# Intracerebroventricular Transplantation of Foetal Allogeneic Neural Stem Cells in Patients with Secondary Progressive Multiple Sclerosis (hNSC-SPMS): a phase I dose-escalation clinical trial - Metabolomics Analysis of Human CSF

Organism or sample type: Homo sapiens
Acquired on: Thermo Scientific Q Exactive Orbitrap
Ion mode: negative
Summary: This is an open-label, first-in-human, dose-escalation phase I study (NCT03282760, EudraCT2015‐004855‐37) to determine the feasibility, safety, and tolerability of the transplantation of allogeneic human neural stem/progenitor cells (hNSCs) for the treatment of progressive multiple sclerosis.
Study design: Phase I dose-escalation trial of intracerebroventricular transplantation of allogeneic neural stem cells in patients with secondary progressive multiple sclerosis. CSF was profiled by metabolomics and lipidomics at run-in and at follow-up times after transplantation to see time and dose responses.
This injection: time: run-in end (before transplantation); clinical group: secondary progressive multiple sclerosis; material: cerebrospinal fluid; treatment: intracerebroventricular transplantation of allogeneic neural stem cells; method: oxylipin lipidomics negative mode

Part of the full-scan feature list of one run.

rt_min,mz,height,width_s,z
5.77,232.9244,4.5e4,2,-
5.77,642.0145,4.2e4,5,-
5.77,274.9718,4.1e4,2,-
5.77,414.9977,4.0e4,3,-
5.77,713.0562,4.0e4,2,-
5.77,715.1817,3.4e4,3,-
5.77,705.1422,3.4e4,2,-
5.77,612.7113,3.3e4,2,-
5.77,541.0911,3.2e4,1,-
5.77,159.9778,3.1e4,4,-
5.77,643.0134,3.0e4,4,-
5.77,716.1816,2.6e4,2,-
5.77,568.4983,2.2e4,1,-
5.78,165.2617,2.7e5,3,-
5.78,164.8207,1.4e5,2,-
5.78,463.0955,1.2e5,2,-
5.78,571.1110,9.8e4,3,1
5.78,519.8541,9.3e4,2,-
5.78,773.2043,5.8e4,3,-
5.78,415.0925,5.5e4,2,-
5.78,301.0056,5.2e4,2,-
5.78,343.0527,5.0e4,1,-
5.78,520.8509,4.6e4,2,-
5.78,312.5059,3.4e4,3,-
5.78,128.0340,3.3e4,4,-
5.78,124.0503,2.9e4,4,-
5.78,465.0936,2.3e4,2,-
5.79,719.1495,3.3e5,3,1
5.79,224.0314,2.7e5,2,-
5.79,239.4453,7.1e4,5,-
5.79,746.1683,6.3e4,2,1
5.79,689.1471,2.7e4,5,-
5.79,164.8177,2.1e5,2,-
5.79,165.2600,1.5e5,3,-
5.79,210.0658,7.2e4,4,-
5.79,540.0939,5.3e4,3,-
5.79,211.0458,5.2e4,4,-
5.79,774.2044,4.9e4,2,1
5.79,323.2204,4.0e4,2,-
5.80,734.0960,2.2e5,2,1
5.80,643.1052,1.4e5,5,1
5.80,587.5077,4.6e4,2,-
5.80,150.9877,4.3e4,3,-
5.80,756.1170,4.2e4,2,-
5.80,757.1162,4.0e4,2,-
5.80,169.0336,4.0e4,3,-
5.80,593.4792,2.9e4,5,-
5.80,208.0723,2.1e4,5,-
5.81,255.2328,2.9e5,3,1
5.81,403.3064,1.2e5,2,-
5.81,447.0642,1.5e5,5,1
5.81,595.4942,1.0e5,3,1
5.81,281.2487,8.5e4,2,-
5.81,283.2644,6.6e4,2,-
5.81,491.9979,6.4e4,5,-
5.81,613.5424,5.4e4,2,1
5.82,667.1417,2.4e5,2,1
5.82,685.1519,2.1e5,2,1
5.82,721.1258,1.2e5,1,-
5.82,723.1243,1.1e5,2,1
5.82,722.1280,9.1e4,2,-
5.82,431.0324,6.9e4,3,-
5.82,565.1091,3.5e4,4,-
5.82,358.0138,3.4e4,2,-
5.82,222.6787,7.9e4,2,-
5.82,223.3757,7.6e4,5,-
5.82,238.6718,6.6e4,2,-
5.82,152.0818,2.4e4,3,-
5.82,171.0766,2.4e4,2,-
5.83,793.1693,1.7e5,2,1
5.83,715.1259,1.6e5,3,1
5.83,283.0860,6.5e4,5,-
5.83,492.9954,5.7e4,4,-
5.83,731.1212,4.4e4,2,-
5.83,222.6829,4.3e4,5,-
5.83,238.6764,4.2e4,4,-
5.83,141.0294,2.2e4,8,-
5.84,625.1487,2.9e5,2,1
5.84,579.0701,2.5e5,3,1
5.84,797.1268,2.2e5,2,1
5.84,761.1505,1.7e5,2,1
5.84,655.0674,1.2e5,3,1
5.84,581.1054,7.4e4,2,1
5.84,565.0159,6.3e4,5,-
5.84,463.0593,3.9e4,3,-
5.84,206.9963,3.2e4,4,-
5.84,567.0150,2.3e4,2,-
5.85,449.0608,2.7e4,3,-
5.85,641.0136,3.6e4,2,-
5.85,699.0953,2.6e4,2,-
5.86,657.1589,2.3e5,17,1
5.86,713.0554,6.4e4,3,1
5.87,221.0929,2.3e4,2,-
5.88,779.1164,2.2e5,3,1
5.88,171.0303,3.1e4,7,-
5.89,283.2643,8.9e4,2,-
5.89,131.0702,2.3e4,3,-
5.89,752.1948,9.9e4,2,1
5.89,722.1482,8.9e4,4,1
5.89,773.2061,6.4e4,4,1
5.89,755.1932,3.8e4,2,-
5.89,768.1888,3.1e4,2,-
5.89,129.0319,2.9e4,5,-
5.89,419.0510,2.3e4,2,-
5.90,719.1496,2.0e5,4,1
5.90,767.2086,4.2e4,2,-
5.90,417.0715,2.8e4,2,-
5.90,492.0909,2.7e4,2,-
5.90,579.1617,2.6e4,3,-
5.90,119.0350,2.1e4,2,-
5.90,567.0885,3.1e5,3,1
5.90,563.1297,6.5e4,3,1
5.90,766.2092,3.9e4,3,-
5.90,713.1464,3.6e4,4,-
5.91,727.1091,4.4e4,3,1
5.91,171.0554,2.4e4,4,-
5.92,669.1443,3.6e4,3,-
5.92,153.0295,2.3e4,4,-
5.93,141.0295,2.1e4,2,-
5.93,449.3127,5.3e4,4,-
5.93,294.1460,2.2e4,3,-
5.96,251.1402,2.1e4,13,-
5.97,741.5164,2.5e4,3,-
5.97,491.3595,7.7e4,5,1
5.98,795.5635,4.6e4,3,-
5.98,781.5478,4.5e4,3,-
5.98,254.1045,2.1e4,3,-
5.99,769.5478,3.9e4,3,-
5.99,473.3999,3.2e4,2,-
5.99,214.0617,2.2e4,7,-
6.00,113.0231,2.1e4,13,-
6.00,240.0638,5.2e4,17,-
6.02,208.0974,2.2e4,5,-
6.02,219.0771,2.1e4,2,-
6.02,218.1295,2.2e4,4,-
6.02,223.1197,2.0e4,4,-
6.03,618.4777,6.3e4,4,-
6.03,224.1287,2.4e4,24,-
6.03,249.1244,2.2e4,10,-
6.04,141.0297,2.1e4,7,-
6.06,591.4632,2.5e4,2,-
6.07,254.1046,2.6e4,9,-
6.07,226.1194,2.2e4,9,-
6.07,174.0413,2.1e4,6,-
6.08,228.0776,2.2e4,5,-
6.09,159.0192,2.4e4,15,-
6.09,156.0194,2.2e4,7,-
6.10,149.0539,2.4e4,19,-
6.11,219.0772,2.1e4,11,-
6.12,151.0613,2.3e4,11,-
6.12,238.1195,2.2e4,19,-
6.12,208.0974,2.1e4,9,-
6.12,120.0272,2.7e4,60,-
6.12,201.0664,2.4e4,5,-
6.12,191.0568,2.4e4,17,-
6.13,210.0661,2.4e4,12,-
6.13,220.0724,2.1e4,11,-
6.14,114.0085,2.6e4,19,-
6.16,205.0614,2.7e4,20,-
6.18,186.0414,2.4e4,16,-
6.18,143.0478,2.1e4,12,-
6.18,154.0275,2.1e4,2,-
6.19,119.0432,2.1e4,7,-
6.21,171.0431,2.4e4,4,-
6.21,239.1034,2.1e4,8,-
6.22,202.0730,2.2e4,19,-
6.23,463.2342,2.2e4,17,-
6.23,171.1018,2.1e4,4,-
6.24,140.0453,2.6e4,26,-
6.25,263.1515,2.3e4,11,-
6.25,170.1178,2.3e4,13,-
6.25,194.0466,2.0e4,13,-
6.25,265.1559,2.2e4,8,-
6.25,254.1046,2.1e4,9,-
6.26,272.1506,2.8e4,27,-
6.28,294.1461,2.7e4,29,-
6.28,208.0975,2.3e4,4,-
6.28,161.0539,2.1e4,4,-
6.29,253.1195,2.4e4,34,-
6.30,210.0662,2.3e4,18,-
6.30,180.0561,2.2e4,11,-
6.30,196.0511,2.2e4,3,-
6.30,231.1135,2.1e4,8,-
6.31,117.0082,2.4e4,6,-
6.31,202.1079,2.3e4,33,-
6.31,226.1194,2.2e4,6,-
6.31,228.0776,2.5e4,8,-
6.33,160.0700,2.6e4,43,-
6.33,224.0935,2.1e4,3,-
6.33,220.0724,2.1e4,6,-
6.34,242.0553,2.5e4,13,-
6.35,151.0613,2.3e4,6,-
6.36,223.1198,2.0e4,8,-
6.39,159.0191,2.3e4,4,-
6.39,176.0710,2.2e4,6,-
6.39,141.0297,2.1e4,11,-
6.39,155.0897,2.1e4,18,-
6.40,174.0412,2.0e4,12,-
6.41,222.0782,2.2e4,11,-
6.41,213.1240,2.1e4,3,-
6.42,463.2341,2.2e4,12,-
6.43,447.0642,2.6e4,7,-
6.43,151.0613,2.1e4,3,-
6.43,567.0885,2.1e4,4,-
6.43,201.0665,2.1e4,15,-
6.43,215.0570,2.1e4,4,-
6.43,258.1355,2.0e4,15,-
6.43,161.0539,2.0e4,4,-
6.45,141.0546,2.1e4,2,-
6.45,239.1035,2.1e4,10,-
6.45,115.9195,2.3e4,3,-
6.46,248.1041,2.3e4,16,-
6.47,210.1130,2.4e4,39,-
6.47,224.1287,2.3e4,6,-
6.47,223.1198,2.1e4,5,-
6.49,224.1036,2.3e4,41,-
6.49,159.0191,2.3e4,9,-
6.49,223.0730,2.2e4,14,-
6.49,411.1583,2.2e4,9,-
6.50,176.0710,2.4e4,10,-
6.50,132.0321,2.1e4,8,-
6.50,122.0110,2.1e4,13,-
6.52,198.0415,2.5e4,47,-
6.52,263.1515,2.3e4,18,-
6.53,215.0570,2.1e4,6,-
6.55,214.1085,2.4e4,36,-
6.55,189.0411,2.0e4,12,-
6.55,145.0586,2.2e4,11,-
6.55,226.0982,2.1e4,7,-
6.56,161.0539,2.5e4,8,-
6.56,214.0618,2.2e4,16,-
6.56,196.0510,2.1e4,5,-
6.56,463.2341,2.1e4,2,-
6.56,160.0616,2.0e4,12,-
6.59,153.0295,2.1e4,4,-
6.60,191.0191,2.2e4,5,-
6.60,215.0094,2.0e4,4,-
6.61,166.0694,2.1e4,3,-
6.62,220.0723,2.4e4,15,-
6.62,148.0585,2.1e4,3,-
6.64,115.9195,2.5e4,11,-
6.64,242.0553,2.0e4,6,-
6.66,189.0411,2.0e4,10,-
6.67,201.0664,2.3e4,3,-
6.67,294.1461,2.3e4,10,-
6.68,202.0729,2.3e4,12,-
6.69,224.0313,5.3e4,3,-
6.69,120.0079,2.4e4,2,-
6.70,155.0897,2.1e4,9,-
6.71,174.0412,2.2e4,22,-
6.72,463.2339,2.2e4,4,-
6.73,134.0111,2.5e4,53,-
6.73,166.0693,2.1e4,3,-
6.74,145.0585,2.3e4,5,-
6.74,197.0575,2.1e4,2,-
6.75,252.1353,2.1e4,4,-
6.76,186.0414,2.4e4,15,-
6.76,210.1131,2.4e4,22,-
6.76,411.1582,2.2e4,10,-
6.77,122.0110,2.2e4,15,-
6.79,340.2034,2.1e4,5,-
6.79,150.0118,2.0e4,6,-
6.80,240.0638,4.1e4,12,-
6.80,235.1449,2.0e4,4,-
6.80,226.0982,2.0e4,17,-
6.81,265.1558,2.4e4,17,-
6.81,278.1511,2.1e4,6,-
6.84,115.9195,2.3e4,4,-
6.85,215.0093,2.5e4,12,-
6.85,177.0410,2.2e4,3,-
6.85,225.0885,2.1e4,29,-
6.87,224.1288,2.3e4,18,-
6.88,145.0586,2.2e4,7,-
6.88,239.1033,2.0e4,2,-
6.89,189.0411,2.4e4,6,-
6.90,151.0613,2.4e4,10,-
6.91,136.0757,2.1e4,13,-
